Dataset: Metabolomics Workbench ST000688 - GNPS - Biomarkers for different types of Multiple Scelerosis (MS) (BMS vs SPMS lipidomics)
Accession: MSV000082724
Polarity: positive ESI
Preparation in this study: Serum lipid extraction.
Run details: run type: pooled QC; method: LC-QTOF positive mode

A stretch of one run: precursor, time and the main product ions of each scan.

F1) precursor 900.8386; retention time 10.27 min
897.8890 46
883.7680 854
865.7569 111
627.5270 173
626.5229 125
625.5192 32
605.5416 323
604.5385 294
603.5269 980
602.5230 841
601.5128 999
600.5081 759
599.5027 292
598.4921 56
577.5117 124
576.5074 127
575.5026 62
340.2942 31
339.2887 34
263.2364 39
261.2215 34

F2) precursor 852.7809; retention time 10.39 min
852.7841 999
835.7535 22
607.5624 12
607.5443 12
606.5435 31
605.5370 12
581.5336 39
580.5303 35
579.5188 170
578.5125 279
577.5124 159
576.5109 55
575.5054 23
555.5169 70
554.5136 143
553.5081 128
552.5010 121
551.4973 81
550.4901 31
549.4828 14
184.0731 12

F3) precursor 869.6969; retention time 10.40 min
869.7046 999
867.0540 37
853.7272 198
851.7477 29
615.6284 78
614.6230 44
613.6099 289
613.5182 29
612.6078 110
599.5049 24
597.4881 34
587.5970 296
586.5927 176
575.5129 29
364.3574 25
265.2711 169
264.2681 371
263.2555 86
262.2526 189
237.2397 22
236.2377 69

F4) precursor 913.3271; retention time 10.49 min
913.3215 999
905.7619 692
896.7767 346
895.8668 526
855.7457 101
640.5387 80
628.5389 75
627.5320 58
626.5214 236
625.5217 220
623.5051 101
616.5405 64
615.6257 62
614.5217 207
613.5189 120
612.8856 107
611.8815 154
610.8738 244
609.8672 307
608.8607 276
604.5377 54
603.5336 57
601.5217 67
600.5056 60
599.5074 72
592.5387 893
591.5359 556
590.5226 78
566.5196 91
565.5184 55
339.2903 48
288.2400 63
287.2369 110
269.2273 73
264.2680 85
203.1787 63

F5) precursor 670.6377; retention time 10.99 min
670.6382 368
371.3577 674
370.3541 999
369.3507 437
288.2754 32
175.1477 37
161.1320 32

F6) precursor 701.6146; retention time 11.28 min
701.6246 999
678.6517 13
660.6332 75
603.5229 12
581.5345 19
563.4440 21
439.4110 10
370.3593 21
369.3477 7
333.2772 36
333.2032 172
315.1899 9
291.2868 13
195.0972 10
184.0735 15

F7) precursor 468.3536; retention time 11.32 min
468.3578 999
453.3342 11
451.3627 9
425.3389 211
425.3046 8
411.3290 14
366.2103 7
347.9463 7
283.1863 8
257.1169 32
244.1077 22
202.0602 193
189.0520 34
188.0432 57
187.0332 8
159.0420 30

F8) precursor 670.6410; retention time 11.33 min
670.6369 310
369.3530 999
219.2068 30
161.1317 42

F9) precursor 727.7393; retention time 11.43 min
727.7334 999
668.4999 5
531.5199 7
517.4977 12
503.4808 6
419.3884 7
405.3741 6
359.2195 49
307.2642 5
293.2489 8

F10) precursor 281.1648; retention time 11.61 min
281.1651 134
207.0908 140
206.0892 64
151.0280 999
150.0263 769
149.0227 705
123.0334 41
122.0310 31
121.0283 41

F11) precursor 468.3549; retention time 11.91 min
468.3571 999
453.3346 30
451.3620 29
450.2303 10
427.1238 7
425.3386 159
408.2190 10
397.2722 7
355.2260 9
327.1918 18
283.1740 13
271.1260 9
257.1134 28
244.1049 20
202.0589 206
189.0506 43
188.0433 74
159.0415 29
88.1107 7

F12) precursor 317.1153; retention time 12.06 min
317.1150 999
299.2760 11
299.1619 22
274.9744 70
259.0016 10
256.9640 240
134.9941 10
128.9534 10
98.9751 44
88.1120 17
82.9438 15
80.9471 24

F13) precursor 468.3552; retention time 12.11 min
468.3579 999
453.3344 20
451.3656 21
425.3401 158
397.2720 6
327.1917 7
283.1763 7
257.1140 30
244.1072 12
202.0597 187
190.0597 7
189.0515 38
188.0432 61
159.0405 21
